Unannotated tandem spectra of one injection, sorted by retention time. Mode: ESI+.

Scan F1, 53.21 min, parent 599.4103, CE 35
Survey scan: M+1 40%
{"peak_list": [
  {"mz": 581.489, "intensity": 100},
  {"mz": 221.197, "intensity": 98},
  {"mz": 391.394, "intensity": 71},
  {"mz": 419.205, "intensity": 66},
  {"mz": 543.236, "intensity": 62},
  {"mz": 431.230, "intensity": 44},
  {"mz": 299.232, "intensity": 41},
  {"mz": 387.339, "intensity": 31},
  {"mz": 223.238, "intensity": 28},
  {"mz": 365.295, "intensity": 28},
  {"mz": 541.444, "intensity": 26},
  {"mz": 313.186, "intensity": 23},
  {"mz": 247.240, "intensity": 22},
  {"mz": 209.081, "intensity": 21},
  {"mz": 361.193, "intensity": 20},
  {"mz": 287.122, "intensity": 20},
  {"mz": 413.343, "intensity": 19},
  {"mz": 563.332, "intensity": 19},
  {"mz": 507.300, "intensity": 17},
  {"mz": 197.175, "intensity": 17},
  {"mz": 325.241, "intensity": 17},
  {"mz": 263.287, "intensity": 16}
]}

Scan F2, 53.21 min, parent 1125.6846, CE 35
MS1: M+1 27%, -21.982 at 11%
{"peak_list": [
  {"mz": 1067.592, "intensity": 100},
  {"mz": 1066.705, "intensity": 88},
  {"mz": 1107.595, "intensity": 35},
  {"mz": 1106.573, "intensity": 15},
  {"mz": 996.600, "intensity": 8},
  {"mz": 995.717, "intensity": 8},
  {"mz": 1039.653, "intensity": 7},
  {"mz": 1068.497, "intensity": 5},
  {"mz": 1065.506, "intensity": 5},
  {"mz": 865.466, "intensity": 4},
  {"mz": 864.408, "intensity": 4},
  {"mz": 1097.597, "intensity": 4},
  {"mz": 1038.569, "intensity": 4},
  {"mz": 994.824, "intensity": 3},
  {"mz": 950.579, "intensity": 3},
  {"mz": 949.583, "intensity": 2},
  {"mz": 1063.658, "intensity": 2},
  {"mz": 900.572, "intensity": 2},
  {"mz": 1096.583, "intensity": 2},
  {"mz": 1108.584, "intensity": 2},
  {"mz": 899.561, "intensity": 2},
  {"mz": 769.509, "intensity": 1}
]}

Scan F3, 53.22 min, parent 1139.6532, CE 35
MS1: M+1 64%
{"peak_list": [
  {"mz": 1081.461, "intensity": 100},
  {"mz": 1121.520, "intensity": 39},
  {"mz": 1082.568, "intensity": 12},
  {"mz": 1010.368, "intensity": 5},
  {"mz": 1053.522, "intensity": 4},
  {"mz": 1122.559, "intensity": 4},
  {"mz": 1111.499, "intensity": 4},
  {"mz": 914.442, "intensity": 2},
  {"mz": 879.452, "intensity": 2},
  {"mz": 1077.727, "intensity": 1},
  {"mz": 1037.511, "intensity": 1}
]}

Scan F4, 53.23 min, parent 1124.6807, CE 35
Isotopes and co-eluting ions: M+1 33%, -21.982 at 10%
{"peak_list": [
  {"mz": 1066.559, "intensity": 100},
  {"mz": 1065.585, "intensity": 90},
  {"mz": 1106.550, "intensity": 25},
  {"mz": 1105.533, "intensity": 21},
  {"mz": 994.521, "intensity": 9},
  {"mz": 995.596, "intensity": 8},
  {"mz": 1038.575, "intensity": 7},
  {"mz": 1037.580, "intensity": 5},
  {"mz": 1067.575, "intensity": 5},
  {"mz": 1096.598, "intensity": 4},
  {"mz": 863.535, "intensity": 3},
  {"mz": 864.583, "intensity": 3},
  {"mz": 1095.508, "intensity": 3},
  {"mz": 1062.626, "intensity": 2},
  {"mz": 898.399, "intensity": 2},
  {"mz": 1107.651, "intensity": 2},
  {"mz": 949.603, "intensity": 2},
  {"mz": 1061.694, "intensity": 2},
  {"mz": 948.577, "intensity": 2},
  {"mz": 899.420, "intensity": 2},
  {"mz": 966.571, "intensity": 1},
  {"mz": 882.464, "intensity": 1}
]}

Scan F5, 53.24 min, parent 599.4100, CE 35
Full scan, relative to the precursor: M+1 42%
{"peak_list": [
  {"mz": 221.148, "intensity": 100},
  {"mz": 581.319, "intensity": 94},
  {"mz": 419.226, "intensity": 57},
  {"mz": 391.205, "intensity": 48},
  {"mz": 431.358, "intensity": 34},
  {"mz": 543.330, "intensity": 32},
  {"mz": 299.207, "intensity": 30},
  {"mz": 223.238, "intensity": 28},
  {"mz": 209.201, "intensity": 26},
  {"mz": 387.368, "intensity": 25},
  {"mz": 365.308, "intensity": 24},
  {"mz": 413.216, "intensity": 21},
  {"mz": 247.184, "intensity": 20},
  {"mz": 291.208, "intensity": 16},
  {"mz": 251.250, "intensity": 16},
  {"mz": 377.388, "intensity": 16},
  {"mz": 195.244, "intensity": 15},
  {"mz": 375.225, "intensity": 15},
  {"mz": 197.149, "intensity": 15},
  {"mz": 275.090, "intensity": 15},
  {"mz": 287.131, "intensity": 14},
  {"mz": 203.105, "intensity": 13}
]}

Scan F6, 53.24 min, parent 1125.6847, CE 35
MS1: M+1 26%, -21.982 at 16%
{"peak_list": [
  {"mz": 1067.607, "intensity": 100},
  {"mz": 1066.724, "intensity": 65},
  {"mz": 1107.632, "intensity": 28},
  {"mz": 1106.712, "intensity": 15},
  {"mz": 1065.972, "intensity": 13},
  {"mz": 996.603, "intensity": 9},
  {"mz": 1039.553, "intensity": 6},
  {"mz": 995.511, "intensity": 6},
  {"mz": 1068.672, "intensity": 5},
  {"mz": 1097.632, "intensity": 4},
  {"mz": 865.482, "intensity": 4},
  {"mz": 864.469, "intensity": 3},
  {"mz": 1038.559, "intensity": 3},
  {"mz": 1063.714, "intensity": 2},
  {"mz": 1096.532, "intensity": 2},
  {"mz": 950.545, "intensity": 2},
  {"mz": 900.478, "intensity": 2},
  {"mz": 1108.672, "intensity": 2},
  {"mz": 968.520, "intensity": 1},
  {"mz": 899.534, "intensity": 1},
  {"mz": 883.603, "intensity": 1},
  {"mz": 949.625, "intensity": 1}
]}

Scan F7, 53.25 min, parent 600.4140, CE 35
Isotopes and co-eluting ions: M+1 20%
{"peak_list": [
  {"mz": 221.187, "intensity": 100},
  {"mz": 581.397, "intensity": 99},
  {"mz": 582.355, "intensity": 84},
  {"mz": 419.227, "intensity": 75},
  {"mz": 543.364, "intensity": 51},
  {"mz": 391.322, "intensity": 46},
  {"mz": 222.209, "intensity": 37},
  {"mz": 299.229, "intensity": 37},
  {"mz": 392.259, "intensity": 33},
  {"mz": 223.156, "intensity": 31},
  {"mz": 431.289, "intensity": 31},
  {"mz": 420.268, "intensity": 30},
  {"mz": 387.176, "intensity": 28},
  {"mz": 544.281, "intensity": 28},
  {"mz": 207.204, "intensity": 27},
  {"mz": 251.246, "intensity": 26},
  {"mz": 375.132, "intensity": 26},
  {"mz": 247.217, "intensity": 24},
  {"mz": 432.431, "intensity": 24},
  {"mz": 209.126, "intensity": 22},
  {"mz": 365.223, "intensity": 21},
  {"mz": 287.201, "intensity": 20}
]}

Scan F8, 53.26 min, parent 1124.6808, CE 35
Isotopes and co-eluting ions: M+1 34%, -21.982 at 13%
{"peak_list": [
  {"mz": 1066.540, "intensity": 100},
  {"mz": 1065.515, "intensity": 38},
  {"mz": 1106.599, "intensity": 23},
  {"mz": 1105.792, "intensity": 11},
  {"mz": 1067.552, "intensity": 8},
  {"mz": 995.512, "intensity": 8},
  {"mz": 1038.565, "intensity": 6},
  {"mz": 994.489, "intensity": 4},
  {"mz": 1096.592, "intensity": 4},
  {"mz": 864.423, "intensity": 3},
  {"mz": 863.436, "intensity": 3},
  {"mz": 1062.638, "intensity": 3},
  {"mz": 1037.648, "intensity": 3},
  {"mz": 949.687, "intensity": 2},
  {"mz": 1107.709, "intensity": 2},
  {"mz": 899.468, "intensity": 2},
  {"mz": 1095.571, "intensity": 1},
  {"mz": 948.604, "intensity": 1},
  {"mz": 967.564, "intensity": 1},
  {"mz": 882.579, "intensity": 1},
  {"mz": 1078.462, "intensity": 1}
]}

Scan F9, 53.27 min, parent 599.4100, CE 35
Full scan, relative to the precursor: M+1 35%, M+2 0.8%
{"peak_list": [
  {"mz": 221.189, "intensity": 100},
  {"mz": 581.364, "intensity": 90},
  {"mz": 419.267, "intensity": 57},
  {"mz": 391.327, "intensity": 44},
  {"mz": 299.260, "intensity": 39},
  {"mz": 431.210, "intensity": 34},
  {"mz": 543.379, "intensity": 34},
  {"mz": 387.354, "intensity": 30},
  {"mz": 275.283, "intensity": 21},
  {"mz": 413.346, "intensity": 21},
  {"mz": 223.262, "intensity": 21},
  {"mz": 365.325, "intensity": 19},
  {"mz": 181.126, "intensity": 19},
  {"mz": 203.243, "intensity": 18},
  {"mz": 207.168, "intensity": 18},
  {"mz": 209.188, "intensity": 16},
  {"mz": 251.212, "intensity": 16},
  {"mz": 507.368, "intensity": 15},
  {"mz": 247.177, "intensity": 15},
  {"mz": 235.241, "intensity": 15},
  {"mz": 343.334, "intensity": 14},
  {"mz": 375.201, "intensity": 13}
]}

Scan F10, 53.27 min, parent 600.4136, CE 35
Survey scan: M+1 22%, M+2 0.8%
{"peak_list": [
  {"mz": 221.103, "intensity": 100},
  {"mz": 581.336, "intensity": 95},
  {"mz": 419.276, "intensity": 56},
  {"mz": 543.303, "intensity": 49},
  {"mz": 582.380, "intensity": 48},
  {"mz": 391.283, "intensity": 47},
  {"mz": 431.313, "intensity": 28},
  {"mz": 223.187, "intensity": 28},
  {"mz": 387.248, "intensity": 26},
  {"mz": 299.248, "intensity": 25},
  {"mz": 209.206, "intensity": 22},
  {"mz": 377.297, "intensity": 21},
  {"mz": 420.293, "intensity": 20},
  {"mz": 247.220, "intensity": 20},
  {"mz": 365.218, "intensity": 18},
  {"mz": 413.277, "intensity": 18},
  {"mz": 375.264, "intensity": 18},
  {"mz": 195.240, "intensity": 18},
  {"mz": 251.204, "intensity": 18},
  {"mz": 181.157, "intensity": 17},
  {"mz": 207.131, "intensity": 16},
  {"mz": 507.234, "intensity": 15}
]}

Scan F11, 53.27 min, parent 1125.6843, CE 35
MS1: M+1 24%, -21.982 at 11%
{"peak_list": [
  {"mz": 1067.558, "intensity": 100},
  {"mz": 1066.697, "intensity": 48},
  {"mz": 1107.572, "intensity": 32},
  {"mz": 1106.701, "intensity": 9},
  {"mz": 996.502, "intensity": 9},
  {"mz": 1068.663, "intensity": 7},
  {"mz": 1039.564, "intensity": 6},
  {"mz": 1065.765, "intensity": 4},
  {"mz": 865.419, "intensity": 4},
  {"mz": 1097.581, "intensity": 4},
  {"mz": 995.441, "intensity": 3},
  {"mz": 1063.713, "intensity": 3},
  {"mz": 950.642, "intensity": 2},
  {"mz": 864.440, "intensity": 2},
  {"mz": 1038.483, "intensity": 2},
  {"mz": 1108.630, "intensity": 2},
  {"mz": 900.518, "intensity": 2},
  {"mz": 949.635, "intensity": 2},
  {"mz": 899.505, "intensity": 1},
  {"mz": 786.454, "intensity": 1},
  {"mz": 769.531, "intensity": 1},
  {"mz": 968.626, "intensity": 1}
]}

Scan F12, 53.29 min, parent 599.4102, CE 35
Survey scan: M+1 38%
{"peak_list": [
  {"mz": 221.102, "intensity": 100},
  {"mz": 581.344, "intensity": 92},
  {"mz": 419.214, "intensity": 45},
  {"mz": 543.218, "intensity": 43},
  {"mz": 391.192, "intensity": 43},
  {"mz": 431.247, "intensity": 34},
  {"mz": 299.279, "intensity": 34},
  {"mz": 387.221, "intensity": 32},
  {"mz": 365.235, "intensity": 22},
  {"mz": 287.222, "intensity": 22},
  {"mz": 209.054, "intensity": 22},
  {"mz": 377.312, "intensity": 20},
  {"mz": 541.405, "intensity": 19},
  {"mz": 413.246, "intensity": 18},
  {"mz": 247.313, "intensity": 16},
  {"mz": 313.211, "intensity": 15},
  {"mz": 507.219, "intensity": 14},
  {"mz": 251.173, "intensity": 13},
  {"mz": 197.130, "intensity": 13},
  {"mz": 249.160, "intensity": 13},
  {"mz": 375.106, "intensity": 12},
  {"mz": 195.140, "intensity": 12}
]}

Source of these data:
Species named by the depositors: Spinacia oleracea
Instrument: LTQ-FT (Thermo Fisher Scientific)
Sample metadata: treatment: no film; tissue: leaf; cultivar: Nihon; organism: Spinacia oleracea
Accession: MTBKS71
